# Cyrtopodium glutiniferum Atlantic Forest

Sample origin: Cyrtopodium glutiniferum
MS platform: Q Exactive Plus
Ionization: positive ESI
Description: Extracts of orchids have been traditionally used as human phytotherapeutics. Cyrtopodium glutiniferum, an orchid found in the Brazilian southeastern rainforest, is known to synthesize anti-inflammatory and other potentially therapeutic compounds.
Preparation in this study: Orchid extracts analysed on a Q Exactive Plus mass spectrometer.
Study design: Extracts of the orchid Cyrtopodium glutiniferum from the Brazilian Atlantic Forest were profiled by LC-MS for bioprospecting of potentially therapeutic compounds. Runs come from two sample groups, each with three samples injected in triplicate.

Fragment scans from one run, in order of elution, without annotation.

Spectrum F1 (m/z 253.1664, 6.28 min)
high [>20%]: 235.133,134.097,85.029,98.985,121.065,109.065,163.076,91.055,81.071,236.093,217.122,208.097,135.081,81.034,95.086,99.045,253.168,93.071,236.129,123.081,71.050,119.086

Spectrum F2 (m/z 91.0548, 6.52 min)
low [<5%]: 66.043
mid [5-20%]: 65.039
high [>20%]: 91.055

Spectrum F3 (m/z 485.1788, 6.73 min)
low [<5%]: 108.053,347.111
mid [5-20%]: 240.088,380.140,204.088,246.099,258.099,217.092,230.104,287.097,242.104
high [>20%]: 216.088,379.137,107.050,485.179,286.094

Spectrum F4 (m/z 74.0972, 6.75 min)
low [<5%]: 58.030,57.054
mid [5-20%]: 57.034
high [>20%]: 74.097,56.050

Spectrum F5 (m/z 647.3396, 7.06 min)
low [<5%]: 69.071,104.053,70.066
mid [5-20%]: 246.189,87.100
high [>20%]: 86.097,245.187

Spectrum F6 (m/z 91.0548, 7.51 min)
low [<5%]: 66.043
mid [5-20%]: 65.039
high [>20%]: 91.055

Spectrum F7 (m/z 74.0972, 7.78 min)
low [<5%]: 58.030,58.066
mid [5-20%]: 57.034
high [>20%]: 74.097,56.050

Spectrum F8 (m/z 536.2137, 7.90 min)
mid [5-20%]: 223.076,272.101,213.091,536.214,85.029
high [>20%]: 271.097,433.151,434.154

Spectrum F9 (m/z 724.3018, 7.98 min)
low [<5%]: 221.090,297.105,378.166,150.053,379.146,509.194,526.200,299.093,279.096,398.164,208.059
mid [5-20%]: 397.159,508.191,481.200,368.144,352.157,226.069,653.267
high [>20%]: 724.303,480.197,351.154,298.090

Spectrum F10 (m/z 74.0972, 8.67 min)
low [<5%]: 57.034,58.030
mid [5-20%]: 56.050
high [>20%]: 74.097

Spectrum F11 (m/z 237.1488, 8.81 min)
high [>20%]: 81.071,93.071,237.147,95.086,133.102,107.086,151.112,109.102,105.070,123.117,67.055,71.050,119.086,219.138,159.117,69.071,79.055,219.174,173.133,177.128,121.102,131.086

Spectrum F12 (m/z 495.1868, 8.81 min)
high [>20%]: 347.096,151.039,86.097,137.060,70.066,193.050,107.049,75.911,119.875,154.009,50.014

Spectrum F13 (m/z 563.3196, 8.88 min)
mid [5-20%]: 379.235,296.198,463.276
high [>20%]: 72.082,183.113,462.273

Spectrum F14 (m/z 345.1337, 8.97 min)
low [<5%]: 167.071,147.045
mid [5-20%]: 168.079,151.076,204.063,155.071,95.050,137.060,131.050,139.076,97.065,103.055,123.044,162.068,205.071,161.060,85.029
high [>20%]: 313.108,127.076,107.050,314.111,183.066

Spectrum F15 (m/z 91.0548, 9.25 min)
low [<5%]: 66.043
mid [5-20%]: 65.039
high [>20%]: 91.055

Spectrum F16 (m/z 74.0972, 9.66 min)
low [<5%]: 57.034,58.030,57.054
mid [5-20%]: 56.050
high [>20%]: 74.097

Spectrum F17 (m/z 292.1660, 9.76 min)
low [<5%]: 99.045
mid [5-20%]: 103.055,149.060
high [>20%]: 131.050

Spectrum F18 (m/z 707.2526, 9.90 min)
low [<5%]: 203.053,248.061,226.069
mid [5-20%]: 350.133,299.094,509.194,397.158,301.108,363.106,398.161,138.064,482.204,221.091,410.115
high [>20%]: 137.060,481.199,351.155,352.157,409.111,298.090,247.059,480.196

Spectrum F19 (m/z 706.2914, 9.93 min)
low [<5%]: 221.090,226.069,203.053,378.164,379.148,150.053
mid [5-20%]: 247.058,397.160,350.133,363.105,481.201,508.193,305.111,352.157,159.042,545.167
high [>20%]: 706.293,137.060,480.197,351.154,409.112,298.091

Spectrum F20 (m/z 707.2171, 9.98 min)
mid [5-20%]: 409.111,159.042,138.064,248.063,203.053,546.172
high [>20%]: 137.060,707.214,247.058,545.164

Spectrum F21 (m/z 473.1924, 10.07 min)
mid [5-20%]: 86.097,349.141,294.113,236.108,70.066,144.081,189.074,132.081,108.053,229.098,131.069,335.140,183.150,311.145,72.081
high [>20%]: 188.071,107.050,130.066,455.183,146.060,84.082,456.186

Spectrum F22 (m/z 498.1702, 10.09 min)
mid [5-20%]: 127.033,270.085,498.175,210.068,395.107,60.082,185.099,70.066,213.091,424.132
high [>20%]: 454.180,269.081,226.063,455.184,241.086

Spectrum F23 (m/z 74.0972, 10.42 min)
low [<5%]: 57.034,58.030,57.054
mid [5-20%]: 56.050
high [>20%]: 74.097

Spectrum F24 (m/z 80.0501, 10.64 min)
low [<5%]: 51.024,54.035
mid [5-20%]: 53.003
high [>20%]: 80.050,53.040

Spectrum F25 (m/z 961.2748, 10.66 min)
low [<5%]: 425.086,693.181,263.032,531.128
mid [5-20%]: 107.050
high [>20%]: 961.276

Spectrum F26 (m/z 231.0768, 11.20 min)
mid [5-20%]: 214.144,107.050,81.034,102.055,95.086,98.061,172.087,125.060,85.029,74.061,184.087,105.070,159.092,186.076
high [>20%]: 185.072,231.079,69.034,213.067,120.066,174.128,121.065,130.065

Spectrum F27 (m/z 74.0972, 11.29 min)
low [<5%]: 58.030
mid [5-20%]: 57.034
high [>20%]: 74.097,56.050

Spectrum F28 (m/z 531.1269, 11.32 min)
low [<5%]: 425.083,108.053
mid [5-20%]: 107.050,263.032
high [>20%]: 531.128

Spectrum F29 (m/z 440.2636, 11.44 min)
mid [5-20%]: 289.053,355.173,369.226,351.212
high [>20%]: 203.053,201.037,440.265,263.199,261.183,397.185

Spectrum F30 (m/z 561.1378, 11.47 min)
low [<5%]: 175.016,425.085,138.063
mid [5-20%]: 263.032
high [>20%]: 561.139,137.060

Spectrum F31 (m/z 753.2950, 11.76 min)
high [>20%]: 719.194,385.944,345.389,387.289,54.909,70.066

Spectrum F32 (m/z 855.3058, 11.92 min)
low [<5%]: 430.158,446.154,641.226,457.148,249.075,219.064,231.065
mid [5-20%]: 415.138,429.154,232.071,218.055,206.055,655.242
high [>20%]: 855.307,205.048,445.148

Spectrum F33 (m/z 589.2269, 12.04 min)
low [<5%]: 88.020
mid [5-20%]: 137.060,385.839
high [>20%]: 589.222,107.050

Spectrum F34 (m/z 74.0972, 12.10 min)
low [<5%]: 57.034,58.030,57.054
mid [5-20%]: 56.050
high [>20%]: 74.097

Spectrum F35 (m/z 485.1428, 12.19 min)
mid [5-20%]: 257.104
high [>20%]: 243.088,378.154,379.160,485.143,244.095

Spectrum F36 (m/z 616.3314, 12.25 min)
low [<5%]: 159.042,459.477,257.062
mid [5-20%]: 167.071
high [>20%]: 137.060,616.337,247.058

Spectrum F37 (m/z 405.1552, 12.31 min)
mid [5-20%]: 163.039
high [>20%]: 209.081,167.071,149.060,405.152,177.055,121.065,192.078,107.050,179.071,191.071,106.042,195.066,139.076,325.202,131.050,91.055,79.055,95.050,161.060,210.085,181.087

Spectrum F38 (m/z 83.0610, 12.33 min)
mid [5-20%]: 55.055
high [>20%]: 83.061,56.050

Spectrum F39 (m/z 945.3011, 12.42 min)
low [<5%]: 85.029,203.054,348.098,137.060
mid [5-20%]: 515.153
high [>20%]: 107.050,945.301,247.058,347.096

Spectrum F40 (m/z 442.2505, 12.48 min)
low [<5%]: 261.183,147.044,205.058,322.209,107.049
mid [5-20%]: 203.053,262.186,204.057
high [>20%]: 442.251

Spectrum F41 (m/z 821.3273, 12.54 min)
low [<5%]: 169.050,718.949,204.066
mid [5-20%]: 285.124,313.093,283.081,207.065,788.965
high [>20%]: 137.060,107.050,151.040,121.029,303.134,243.114

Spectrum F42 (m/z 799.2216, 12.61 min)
low [<5%]: 263.033,532.128,693.183
mid [5-20%]: 107.050,531.127
high [>20%]: 799.223

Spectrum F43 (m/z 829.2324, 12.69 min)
low [<5%]: 263.033,562.143,175.017,167.071,655.526,539.239,519.662,161.060,138.064,297.114,149.896,181.112,241.138
mid [5-20%]: 137.060,107.050,561.137
high [>20%]: 829.234

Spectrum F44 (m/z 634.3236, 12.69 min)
low [<5%]: 634.317,147.044,189.091,163.075,179.071,175.076
mid [5-20%]: 219.101,360.152,291.101,168.074,392.179,187.075,323.128
high [>20%]: 167.071,359.150,137.060,391.177,341.139,373.166

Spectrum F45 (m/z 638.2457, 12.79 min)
mid [5-20%]: 441.099,108.053,205.048,442.102
high [>20%]: 189.053,107.050,442.161,427.138,638.245

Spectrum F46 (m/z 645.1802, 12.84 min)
mid [5-20%]: 159.042,509.127,138.063,167.071
high [>20%]: 645.178,137.060,247.059,285.059

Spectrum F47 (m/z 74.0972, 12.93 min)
low [<5%]: 57.034,58.030,57.054
mid [5-20%]: 56.050
high [>20%]: 74.097

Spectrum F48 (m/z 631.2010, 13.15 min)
low [<5%]: 248.062
mid [5-20%]: 271.080,159.042,138.064,369.226,531.279,495.149
high [>20%]: 137.060,631.199,247.058

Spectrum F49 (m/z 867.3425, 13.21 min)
low [<5%]: 429.156,443.171
mid [5-20%]: 205.048,458.187,444.176,190.058
high [>20%]: 867.344,189.053,457.185

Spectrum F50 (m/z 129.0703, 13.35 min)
low [<5%]: 88.076,95.050
high [>20%]: 84.082,129.070

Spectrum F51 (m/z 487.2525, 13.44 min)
mid [5-20%]: 137.060,73.029,85.029,107.049,469.243,325.200,163.060,100.076
high [>20%]: 487.255

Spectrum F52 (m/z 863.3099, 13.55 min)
low [<5%]: 657.059,340.090,533.613
mid [5-20%]: 137.059,107.050,623.210
high [>20%]: 863.312,205.048

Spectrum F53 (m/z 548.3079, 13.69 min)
mid [5-20%]: 167.070,255.101,86.097,312.337,72.082,107.050,237.187,85.029
high [>20%]: 548.306,219.175,125.096,104.993,127.039

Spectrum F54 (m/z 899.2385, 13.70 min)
high [>20%]: 300.017,107.049,529.255,539.769,91.060,272.172,107.964

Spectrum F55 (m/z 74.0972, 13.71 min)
low [<5%]: 57.034,58.030
mid [5-20%]: 56.050
high [>20%]: 74.097

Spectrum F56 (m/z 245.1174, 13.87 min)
low [<5%]: 81.034
mid [5-20%]: 93.070,91.055,107.050,103.055,152.079,123.081,122.068,126.055,111.045
high [>20%]: 121.065,245.117,151.076,137.060

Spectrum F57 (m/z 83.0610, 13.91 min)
mid [5-20%]: 55.055
high [>20%]: 83.061,56.050

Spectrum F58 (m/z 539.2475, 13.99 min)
low [<5%]: 137.060,469.204,277.178,304.074,243.048,281.173,107.050,439.229,421.220,95.086,328.940,203.052,522.237,141.052,417.279
mid [5-20%]: 131.049,521.234
high [>20%]: 539.245,303.069

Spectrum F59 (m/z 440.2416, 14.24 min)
low [<5%]: 203.053,84.081,142.086,147.081,100.076,378.262,279.157,84.045,137.060,128.032,121.101,292.153,409.807
mid [5-20%]: 335.219,422.248
high [>20%]: 440.246

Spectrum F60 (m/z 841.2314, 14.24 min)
low [<5%]: 573.140,154.036
mid [5-20%]: 107.050
high [>20%]: 841.232

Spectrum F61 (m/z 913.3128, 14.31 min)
low [<5%]: 719.220,756.389,515.155,555.958,690.591,248.060,814.158,342.034,265.877,138.063,230.115
mid [5-20%]: 285.094,159.042
high [>20%]: 913.311,247.059,137.060,107.050

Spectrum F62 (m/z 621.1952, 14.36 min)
low [<5%]: 136.947
mid [5-20%]: 311.129,418.048,175.077,73.029
high [>20%]: 107.050,621.193,247.059,137.060

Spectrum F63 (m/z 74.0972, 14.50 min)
low [<5%]: 57.034,58.030
mid [5-20%]: 56.050
high [>20%]: 74.097
